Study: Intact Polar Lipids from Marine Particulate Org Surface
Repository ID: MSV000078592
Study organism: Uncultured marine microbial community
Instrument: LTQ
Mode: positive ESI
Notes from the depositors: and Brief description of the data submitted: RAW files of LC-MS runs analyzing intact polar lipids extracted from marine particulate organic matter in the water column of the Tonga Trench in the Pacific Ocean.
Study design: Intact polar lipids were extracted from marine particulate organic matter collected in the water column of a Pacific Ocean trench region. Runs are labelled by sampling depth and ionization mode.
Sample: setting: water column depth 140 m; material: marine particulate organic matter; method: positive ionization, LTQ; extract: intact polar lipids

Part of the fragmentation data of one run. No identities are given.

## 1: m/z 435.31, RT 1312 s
(208.2173,3)
(209.1233,17)
(210.1996,4)
(226.1588,10)
(227.1626,2)
(228.1624,2)
(322.2432,100)
(323.2097,17)
(336.2307,4)
(339.2889,6)
(340.3490,1)
(417.2417,5)
(418.3360,1)

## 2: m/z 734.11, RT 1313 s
(285.3019,2)
(389.3472,2)
(404.2716,2)
(430.4946,1)
(461.5383,1)
(544.4711,7)
(545.4732,15)
(578.0107,3)
(591.4853,15)
(592.4202,7)
(593.4861,3)
(607.4056,100)
(608.4238,52)
(609.4324,56)
(673.1415,1)
(699.1790,4)
(701.3874,2)
(714.9349,7)
(715.5367,5)
(716.2170,9)
(717.0895,7)
(721.7903,1)

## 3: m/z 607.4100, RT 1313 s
(169.1840,14)
(177.1885,4)
(180.8532,2)
(191.1038,9)
(202.1086,6)
(205.1443,28)
(213.2641,6)
(219.2323,5)
(221.1459,2)
(233.0505,3)
(235.2766,4)
(238.0618,7)
(239.2357,5)
(261.3069,43)
(269.2414,2)
(279.3500,100)
(293.3512,5)
(370.2675,11)
(536.1254,7)

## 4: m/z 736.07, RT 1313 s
(453.1487,3)
(545.4207,14)
(546.3995,99)
(547.5258,30)
(563.4145,7)
(581.2245,3)
(583.5383,3)
(588.4304,3)
(593.4623,10)
(595.4892,11)
(607.5334,6)
(609.4564,100)
(610.4520,44)
(611.5587,17)
(680.2299,3)
(700.2125,9)
(716.7228,13)
(717.3923,14)
(718.0018,66)
(718.7875,14)
(719.4100,8)
(734.5479,3)

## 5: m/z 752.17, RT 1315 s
(364.2711,18)
(365.2260,4)
(387.2750,4)
(390.2501,3)
(392.3314,3)
(474.3478,1)
(486.3330,6)
(487.3862,2)
(488.4399,1)
(514.4592,1)
(609.4643,100)
(610.4204,43)
(611.5226,26)
(655.2006,1)
(732.5220,4)
(733.4594,2)

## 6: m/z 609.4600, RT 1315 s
(169.1060,17)
(184.9491,33)
(201.1477,14)
(211.2592,62)
(222.9797,68)
(224.9175,55)
(239.2155,22)
(253.1845,28)
(258.0465,23)
(263.3178,50)
(265.2546,15)
(267.2043,24)
(269.3135,33)
(275.1491,27)
(277.1463,15)
(281.0498,100)
(293.2068,57)
(314.6609,17)
(322.2473,14)
(367.2479,35)
(369.2134,39)
(573.8563,15)

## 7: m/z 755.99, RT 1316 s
(392.3033,8)
(460.4385,44)
(461.5448,14)
(475.6967,8)
(503.3751,8)
(504.5013,10)
(516.5200,8)
(542.2305,13)
(601.5759,12)
(610.9240,9)
(612.4003,19)
(613.4409,100)
(614.4628,23)
(615.4724,8)
(623.2661,9)
(629.5632,10)
(657.4022,22)
(658.4832,9)
(710.7087,9)
(737.3876,50)
(738.5031,8)
(739.5837,18)

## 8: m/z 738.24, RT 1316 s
(378.4407,1)
(460.3967,3)
(500.4313,5)
(501.2812,2)
(546.8525,2)
(547.6210,15)
(548.4698,100)
(549.5025,4)
(565.4839,3)
(595.3739,3)
(596.4156,5)
(597.5115,19)
(610.8634,2)
(611.6075,5)
(612.5343,4)
(657.0076,1)
(692.4694,2)
(701.5952,2)
(702.5606,3)
(718.7651,9)
(719.8547,91)
(721.0012,4)

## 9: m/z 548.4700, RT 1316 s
(155.1693,5)
(159.9604,6)
(163.0353,20)
(188.1499,5)
(209.2479,4)
(213.1445,4)
(219.2694,34)
(220.1805,6)
(237.1008,93)
(238.1501,100)
(239.9784,8)
(294.2530,8)
(305.3138,7)
(311.3855,5)
(473.1868,12)
(474.5508,45)
(492.4180,3)
(512.3895,13)

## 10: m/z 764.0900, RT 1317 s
(236.1638,13)
(280.3187,10)
(378.2443,32)
(385.3725,10)
(486.4752,39)
(500.3679,100)
(545.5588,8)
(573.4633,10)
(574.6340,8)
(589.4471,8)
(590.4366,27)
(591.4645,41)
(592.4489,8)
(601.6060,9)
(621.3569,22)
(622.3867,14)
(623.5347,36)
(703.3884,8)
(719.3105,8)
(744.6018,17)
(745.3003,30)
(746.4407,12)

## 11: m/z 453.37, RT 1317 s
(209.1001,4)
(228.1300,2)
(322.2664,24)
(323.2634,5)
(340.2336,3)
(341.3137,1)
(435.3321,100)
(436.3434,23)

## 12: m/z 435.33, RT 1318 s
(208.1174,3)
(209.1139,17)
(210.2020,4)
(226.1323,7)
(227.1926,2)
(228.1309,2)
(304.1797,2)
(321.2359,8)
(322.2167,100)
(323.2177,16)
(336.1900,4)
(339.2415,6)
(340.3082,1)
(417.2641,4)

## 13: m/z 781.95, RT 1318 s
(252.2279,6)
(454.4152,7)
(458.4416,3)
(498.3300,100)
(499.4105,21)
(500.5690,6)
(501.3434,6)
(502.4410,7)
(510.2660,3)
(514.5350,3)
(515.4800,6)
(516.4096,79)
(517.4090,18)
(518.3524,3)
(570.5275,11)
(610.5829,4)
(639.5345,3)
(683.4728,5)
(684.2969,7)
(762.3531,6)
(763.4832,10)
(764.5012,6)

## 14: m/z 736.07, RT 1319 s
(432.3861,2)
(453.8860,5)
(517.5021,4)
(545.8924,7)
(546.4976,42)
(563.5999,5)
(572.4153,4)
(573.4061,3)
(593.5754,8)
(594.7534,9)
(595.6281,12)
(609.4266,100)
(610.4732,58)
(611.4551,6)
(636.2887,3)
(676.5087,4)
(696.8700,3)
(703.2850,2)
(707.5884,3)
(716.3345,6)
(717.3464,24)
(718.2837,38)

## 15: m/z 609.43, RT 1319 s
(201.0867,12)
(237.2579,42)
(268.2938,18)
(280.8411,100)
(282.2646,14)
(313.1006,27)
(505.4990,47)
(539.5418,9)
(579.0699,20)

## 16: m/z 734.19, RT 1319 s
(421.2871,5)
(523.4719,4)
(544.3217,11)
(545.4867,4)
(553.9899,4)
(572.4869,6)
(577.3087,3)
(588.5021,5)
(591.5312,18)
(592.5898,24)
(593.4223,7)
(607.4381,100)
(608.4433,94)
(609.4847,60)
(673.2867,4)
(674.1448,7)
(675.4023,4)
(689.4375,7)
(701.4714,7)
(714.6990,16)
(715.3809,10)
(716.1403,12)

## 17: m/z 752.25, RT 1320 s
(266.2868,2)
(364.2469,13)
(365.3425,2)
(387.2728,4)
(390.4111,1)
(392.3334,2)
(474.4624,1)
(486.5529,1)
(514.4635,1)
(609.4805,100)
(610.4008,42)
(611.4179,16)
(732.5082,3)

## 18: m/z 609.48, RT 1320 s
(168.8118,38)
(181.0739,41)
(182.9462,36)
(185.1249,63)
(195.0790,25)
(197.1686,23)
(199.1639,36)
(201.0429,25)
(208.9986,22)
(212.2325,32)
(223.2836,25)
(225.1557,85)
(227.1530,29)
(237.0554,29)
(239.2115,37)
(249.3077,24)
(253.1350,47)
(281.2038,100)
(299.3473,29)
(325.1352,25)
(367.2173,35)
(369.3969,92)

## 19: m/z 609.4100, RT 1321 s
(180.9346,19)
(183.0063,31)
(187.2236,18)
(189.1249,23)
(193.0943,25)
(194.9812,26)
(207.0636,20)
(211.1021,56)
(213.1349,31)
(215.2516,16)
(224.9683,23)
(226.9772,18)
(251.2338,62)
(253.2014,18)
(267.2359,14)
(281.0722,100)
(290.8882,14)
(353.3063,14)
(366.8571,18)
(369.3129,54)
(580.2050,21)
(592.3422,24)

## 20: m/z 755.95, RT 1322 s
(432.4894,9)
(460.4050,100)
(461.4557,28)
(472.4306,12)
(475.3792,10)
(486.4525,11)
(490.3740,14)
(498.3859,18)
(504.2925,9)
(515.2102,9)
(516.2459,21)
(583.3979,9)
(611.4134,9)
(613.5016,78)
(614.7967,11)
(629.5938,14)
(657.5051,18)
(658.4750,11)
(718.9346,8)
(736.4572,23)
(737.5469,45)
(738.4044,26)

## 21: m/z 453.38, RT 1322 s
(209.0960,3)
(228.1464,2)
(322.2647,22)
(323.3129,5)
(340.2983,3)
(341.2979,2)
(435.3648,100)
(436.3402,23)

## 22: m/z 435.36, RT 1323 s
(208.2201,3)
(209.1116,18)
(210.1044,4)
(226.1555,8)
(227.2325,2)
(228.2206,1)
(321.2665,10)
(322.2375,100)
(323.2240,17)
(336.2287,2)
(339.3544,6)
(340.3245,1)
(417.3565,5)
(418.3051,1)

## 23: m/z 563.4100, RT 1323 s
(169.1661,7)
(177.0883,13)
(179.1192,10)
(191.0325,10)
(193.2173,9)
(219.1821,15)
(225.0345,6)
(233.1143,6)
(251.1513,11)
(261.2451,14)
(262.7724,16)
(265.2953,18)
(281.1109,63)
(285.2317,4)
(289.3171,25)
(297.2110,16)
(303.3796,4)
(307.2213,100)
(321.2648,12)
(323.3837,26)
(339.1344,4)
(554.4531,15)

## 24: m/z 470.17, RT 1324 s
(234.9740,12)
(241.2508,15)
(274.9793,15)
(321.6603,21)
(335.3719,16)
(378.3855,13)
(391.2808,11)
(393.1067,16)
(409.2539,19)
(413.4094,26)
(425.3364,11)
(427.1530,17)
(441.3111,42)
(442.2138,32)
(443.2441,91)
(443.8925,17)
(451.2207,84)
(452.5295,77)
(453.3346,29)
(454.2787,37)
(455.1626,66)
(456.1250,100)

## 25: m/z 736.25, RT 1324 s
(350.0676,7)
(523.4866,7)
(524.3188,10)
(546.4127,56)
(547.4597,15)
(563.4929,20)
(573.5625,11)
(593.4397,7)
(594.8924,21)
(595.5782,96)
(596.3621,6)
(609.4099,100)
(610.4454,84)
(611.4104,23)
(641.4763,8)
(662.6147,6)
(699.7469,6)
(703.1170,14)
(717.0278,39)
(718.0816,85)
(719.2528,12)
(734.7487,7)

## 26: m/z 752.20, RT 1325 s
(266.3063,1)
(364.2580,10)
(365.2792,3)
(387.3451,2)
(390.2599,2)
(392.2941,2)
(609.4667,100)
(610.4432,44)
(611.4634,15)
(732.5137,1)
(733.4958,1)

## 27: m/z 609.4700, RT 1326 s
(165.1267,10)
(173.1500,13)
(178.9918,9)
(183.1392,11)
(185.1035,16)
(199.0595,14)
(211.0830,10)
(212.9757,10)
(215.2481,11)
(221.1100,10)
(223.2616,9)
(225.0851,37)
(233.2174,19)
(239.1830,23)
(263.1756,45)
(267.2814,11)
(280.9165,100)
(293.2404,30)
(296.2479,10)
(349.2575,9)
(367.3503,20)
(369.2192,57)

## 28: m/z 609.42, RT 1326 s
(167.0733,20)
(171.1543,21)
(178.1210,16)
(180.9146,15)
(183.1165,27)
(209.1705,27)
(211.0620,38)
(215.1169,12)
(222.9762,15)
(225.0785,52)
(239.1603,15)
(263.1248,85)
(269.2435,12)
(279.2720,22)
(280.9678,100)
(293.3087,48)
(299.3163,11)
(311.3286,20)
(367.2976,16)
(369.3286,39)
(568.8913,21)
(577.5486,15)

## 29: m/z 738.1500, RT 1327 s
(350.0804,6)
(378.2346,9)
(458.2581,4)
(460.3973,8)
(474.4918,5)
(500.3441,16)
(501.4039,6)
(547.3580,11)
(548.4055,100)
(565.3801,9)
(595.3831,86)
(596.5169,58)
(597.5235,71)
(611.5563,13)
(612.5671,9)
(641.5973,6)
(657.3826,6)
(702.9819,4)
(718.4016,7)
(719.2899,23)
(720.1010,74)
(721.3524,4)

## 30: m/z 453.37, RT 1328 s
(209.1065,4)
(228.1501,2)
(322.2910,24)
(323.2346,4)
(340.2549,3)
(341.2450,1)
(435.3307,100)
(436.3235,25)

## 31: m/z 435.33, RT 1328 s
(208.1176,3)
(209.0871,17)
(210.1629,4)
(226.1336,6)
(227.1414,2)
(228.1893,2)
(322.2976,100)
(323.2747,18)
(336.1918,2)
(339.2560,6)
(340.2492,2)
(417.2876,4)
(418.3419,1)

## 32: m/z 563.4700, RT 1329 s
(155.0453,6)
(165.2018,8)
(183.0466,15)
(193.0919,16)
(203.0570,5)
(205.2305,16)
(207.1490,13)
(209.2238,6)
(215.0861,9)
(225.0195,8)
(237.2086,5)
(247.2680,13)
(257.2513,8)
(263.1464,79)
(265.2899,8)
(281.0648,53)
(289.2246,63)
(297.2870,7)
(303.3200,12)
(321.1274,37)
(323.1672,100)
(356.8702,15)

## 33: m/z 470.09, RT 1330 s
(317.2762,12)
(323.2229,12)
(398.4025,29)
(407.1170,13)
(409.1428,16)
(410.3692,15)
(411.3834,16)
(413.2580,25)
(415.2292,29)
(425.0014,13)
(427.1750,17)
(434.8739,14)
(439.1856,18)
(441.2643,23)
(442.3083,33)
(443.1183,39)
(451.2933,58)
(452.1929,21)
(453.2510,100)
(454.2610,27)
(455.2509,54)
(456.1581,99)

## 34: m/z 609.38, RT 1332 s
(167.1565,21)
(169.0527,21)
(181.1194,22)
(183.1353,22)
(185.2236,23)
(195.1595,17)
(197.0065,20)
(203.2341,14)
(209.2045,14)
(223.1797,27)
(224.9534,42)
(227.0419,17)
(239.0834,23)
(263.1852,25)
(269.0861,15)
(279.1633,16)
(281.0082,100)
(293.2441,36)
(311.2763,15)
(367.1714,33)
(369.3116,65)
(529.3763,15)

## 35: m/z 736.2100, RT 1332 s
(455.3115,23)
(500.3398,30)
(506.1605,24)
(516.1097,26)
(521.4766,18)
(546.5315,49)
(547.5054,33)
(563.5277,40)
(593.3809,15)
(594.6118,39)
(595.5051,100)
(609.6987,59)
(610.5186,99)
(637.5550,16)
(676.3671,15)
(691.4227,21)
(701.4083,30)
(703.4138,25)
(716.5135,25)
(717.3860,93)
(718.1949,53)
(719.2460,25)

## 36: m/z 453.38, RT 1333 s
(209.1805,4)
(228.2165,2)
(322.2495,25)
(323.3233,5)
(340.2974,3)
(341.2609,1)
(435.3036,100)
(436.3243,26)

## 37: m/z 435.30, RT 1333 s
(208.2007,3)
(209.1119,17)
(210.1946,3)
(226.1998,7)
(227.1715,2)
(228.1430,1)
(304.1976,1)
(322.1280,100)
(323.2051,15)
(336.1858,1)
(339.2391,6)
(340.2457,1)
(417.2813,4)

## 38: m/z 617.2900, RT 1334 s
(175.0593,7)
(177.1409,17)
(191.0920,6)
(221.1273,9)
(235.0471,10)
(247.2116,23)
(264.9997,16)
(279.1183,7)
(291.2047,100)
(299.1693,16)
(309.1860,17)
(315.2383,7)
(317.2483,17)
(335.1553,56)
(359.1344,9)
(397.3073,12)
(403.3210,8)
(422.9650,9)
(491.2800,39)
(529.3004,31)
(573.3627,31)
(599.4407,8)

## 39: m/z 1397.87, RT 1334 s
(519.2116,34)
(520.1829,17)
(577.3953,11)
(579.2797,31)
(605.1331,13)
(698.2085,11)
(741.1370,27)
(767.1288,13)
(785.2250,51)
(786.2502,16)
(1169.3530,12)
(1310.5276,100)
(1311.6240,87)
(1335.5328,18)
(1336.5398,14)
(1351.4951,18)
(1352.4746,13)
(1353.4285,14)
(1354.4895,14)
(1378.8290,33)
(1379.5045,87)
(1380.5016,33)

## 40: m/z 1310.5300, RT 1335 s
(493.3039,31)
(494.2975,6)
(509.1873,8)
(510.2438,10)
(511.2938,7)
(519.2120,33)
(520.2845,10)
(537.1805,9)
(554.2539,12)
(681.2982,24)
(698.3918,7)
(699.1360,11)
(756.4871,7)
(772.2661,9)
(774.4680,8)
(814.3030,24)
(815.2748,12)
(964.5687,7)
(982.4630,94)
(983.5237,54)
(1082.4387,100)
(1083.4478,64)

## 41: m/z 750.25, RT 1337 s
(266.3106,11)
(364.2710,100)
(365.3561,14)
(366.3780,1)
(385.2692,25)
(386.2819,6)
(387.3318,2)
(390.4137,2)
(472.4149,2)
(508.2193,1)
(607.5455,21)
(608.7797,17)
(609.4634,93)
(623.4636,3)
(624.4453,2)
(625.5351,5)
(730.4865,8)
(731.5186,5)
(732.6015,2)

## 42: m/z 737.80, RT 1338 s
(350.2090,3)
(378.3736,2)
(387.3567,1)
(458.4016,3)
(460.5433,2)
(473.3041,1)
(474.5374,4)
(500.3998,5)
(547.5069,4)
(548.6601,1)
(565.5205,1)
(595.4391,100)
(596.5222,34)
(597.6426,2)
(611.5579,6)
(641.6066,1)
(690.7810,1)
(695.2607,1)
(705.3476,3)
(718.8542,10)
(719.7181,2)
(720.5656,2)

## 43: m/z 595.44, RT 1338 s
(164.9139,29)
(169.0345,25)
(177.0232,12)
(183.1309,21)
(187.1063,10)
(193.0777,10)
(206.9061,11)
(209.2169,14)
(210.8283,14)
(213.1734,26)
(223.1799,18)
(249.0591,23)
(267.0355,100)
(293.1655,13)
(299.2127,11)
(309.2935,24)
(335.1295,17)
(359.1252,21)
(369.3460,42)
(425.4061,25)
(433.4081,16)
(537.2094,31)

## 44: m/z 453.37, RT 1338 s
(209.1357,4)
(228.1980,2)
(322.2338,25)
(323.3095,5)
(340.2467,3)
(341.3321,1)
(435.3258,100)
(436.2954,28)

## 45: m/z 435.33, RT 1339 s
(208.1358,3)
(209.1017,16)
(210.1686,3)
(226.1389,6)
(227.2193,2)
(228.0836,1)
(304.2993,1)
(321.2598,9)
(322.2154,100)
(323.2256,15)
(336.2446,1)
(339.3268,6)
(340.3266,1)
(417.3033,3)

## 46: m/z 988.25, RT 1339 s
(385.3128,23)
(640.3749,21)
(676.1924,49)
(677.2318,20)
(678.1746,26)
(706.8745,33)
(708.1224,100)
(709.3090,42)
(710.2994,77)
(715.0567,18)
(793.9169,20)
(795.5771,22)
(817.9508,28)
(926.9285,28)
(943.5098,36)
(950.6541,27)
(953.0256,21)
(954.5202,85)
(955.4516,40)
(968.5229,27)
(969.6402,36)
(971.4844,50)

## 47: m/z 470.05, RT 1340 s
(233.1257,11)
(307.2261,9)
(377.1111,8)
(379.1610,8)
(384.4129,11)
(397.3913,11)
(398.2464,18)
(399.2823,8)
(409.3970,20)
(413.0999,8)
(424.6610,8)
(426.7184,14)
(441.3266,31)
(442.2885,24)
(443.2105,24)
(451.3788,38)
(452.2283,26)
(453.2438,100)
(454.2863,29)
(455.2060,26)
(456.1766,55)
(468.1775,10)

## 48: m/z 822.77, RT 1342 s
(236.1106,10)
(482.3519,43)
(483.3835,11)
(500.3926,23)
(501.4169,6)
(528.4719,1)
(530.4006,2)
(540.4194,89)
(541.5331,29)
(549.4344,1)
(558.4507,100)
(559.5573,31)
(609.4798,4)
(628.4194,3)
(680.6096,5)
(681.5088,5)
(682.5291,1)
(696.3636,18)
(697.4771,6)
(698.4847,2)
(803.2431,4)
(804.4071,3)

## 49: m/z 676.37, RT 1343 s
(365.2804,2)
(481.2675,1)
(521.4822,2)
(533.6619,7)
(534.4666,29)
(535.4802,100)
(550.1479,2)
(580.9730,1)
(590.4459,1)
(603.5389,1)
(632.2078,2)
(633.3456,2)
(640.3683,13)
(641.4531,4)
(644.2796,2)
(645.1683,2)
(657.3031,9)
(658.3882,8)
(659.3999,3)

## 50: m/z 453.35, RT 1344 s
(209.1140,4)
(228.1668,2)
(322.2633,25)
(323.2745,4)
(340.2559,3)
(341.2854,2)
(435.3247,100)
(436.4177,25)

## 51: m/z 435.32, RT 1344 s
(208.2464,3)
(209.1156,16)
(210.1717,3)
(226.2372,7)
(227.2293,2)
(228.1617,2)
(321.2726,8)
(322.2490,100)
(323.2517,16)
(339.2646,7)
(340.2759,1)
(417.2696,3)

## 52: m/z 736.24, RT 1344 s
(350.1909,38)
(351.1566,39)
(386.2178,16)
(458.4536,74)
(460.3861,19)
(472.4510,27)
(474.3777,36)
(512.6035,15)
(530.5913,18)
(563.5098,31)
(593.9600,42)
(594.8934,93)
(595.6750,100)
(609.4407,17)
(610.4937,62)
(675.3057,20)
(699.4554,24)
(703.2452,18)
(717.1059,80)
(718.3965,37)
(719.4203,19)
(734.6993,24)

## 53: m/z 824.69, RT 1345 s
(236.0741,19)
(482.4058,20)
(483.4331,28)
(484.4294,42)
(485.3815,9)
(500.4214,11)
(501.4136,18)
(502.4224,28)
(503.5042,7)
(512.3981,21)
(513.3873,5)
(530.4117,25)
(531.4336,6)
(540.4946,88)
(541.4562,86)
(542.5025,14)
(551.4976,4)
(558.4875,90)
(559.4946,100)
(560.5244,16)
(611.3824,66)
(612.5214,7)

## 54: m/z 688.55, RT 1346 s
(323.3012,2)
(343.0941,4)
(344.1128,3)
(350.3030,4)
(364.2225,7)
(379.4081,3)
(430.1012,6)
(431.0340,7)
(432.1005,13)
(433.0614,4)
(547.3972,100)
(548.4932,13)
(563.1379,5)
(627.2845,5)
(628.1579,4)
(643.3227,4)
(645.3918,3)
(653.0980,95)
(669.3804,10)
(670.3538,44)
(671.2648,20)
(672.3836,4)

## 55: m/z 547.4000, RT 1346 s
(148.9629,12)
(153.1000,14)
(179.1944,10)
(189.2019,10)
(219.2078,28)
(235.1072,100)
(236.1691,16)
(245.2714,35)
(248.9411,20)
(261.3037,33)
(263.2414,15)
(285.3149,13)
(293.3006,22)
(295.2508,10)
(313.3797,14)
(325.1985,11)
(474.1089,13)
(489.3418,10)
(490.3676,9)
(519.3605,12)
(529.5640,17)
(532.0191,12)

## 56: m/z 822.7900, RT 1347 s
(236.0970,11)
(438.3837,1)
(482.3729,43)
(483.4931,11)
(500.4118,24)
(501.4966,5)
(540.4828,93)
(541.4182,27)
(558.4801,100)
(559.5535,28)
(609.4187,2)
(680.5501,2)
(681.5637,1)
(695.8951,2)
(696.4986,9)
(697.4609,5)
(803.2253,1)

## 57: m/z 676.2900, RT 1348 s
(336.2031,1)
(350.1234,3)
(364.1625,3)
(401.4233,1)
(416.3425,1)
(533.5125,33)
(534.6032,42)
(535.4305,100)
(549.5919,1)
(639.3726,4)
(640.3182,7)
(641.5474,1)
(643.1258,2)
(657.2431,11)
(658.2224,6)
(658.9187,1)

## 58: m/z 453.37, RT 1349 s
(209.0859,4)
(228.1072,2)
(322.2581,25)
(323.3587,4)
(340.2306,3)
(341.3232,2)
(435.3286,100)
(436.3326,26)

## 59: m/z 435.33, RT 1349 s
(208.2586,3)
(209.1663,14)
(210.1901,3)
(226.1122,6)
(227.1683,2)
(228.1793,1)
(322.2795,100)
(323.2551,15)
(339.2079,8)
(340.2091,1)
(417.2547,4)

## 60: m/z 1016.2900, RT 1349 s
(320.1466,3)
(564.4861,4)
(592.5925,5)
(608.4379,100)
(609.4211,26)
(626.4450,78)
(627.5258,16)
(642.6913,2)
(705.2345,2)
(736.2543,4)
(737.3083,3)
(738.2396,2)
(820.4601,16)
(821.4792,11)
(822.5866,4)
(935.5336,1)
(979.3463,1)
(982.8621,2)
(984.0474,2)
(996.3925,3)
(997.4512,4)
(998.3369,3)
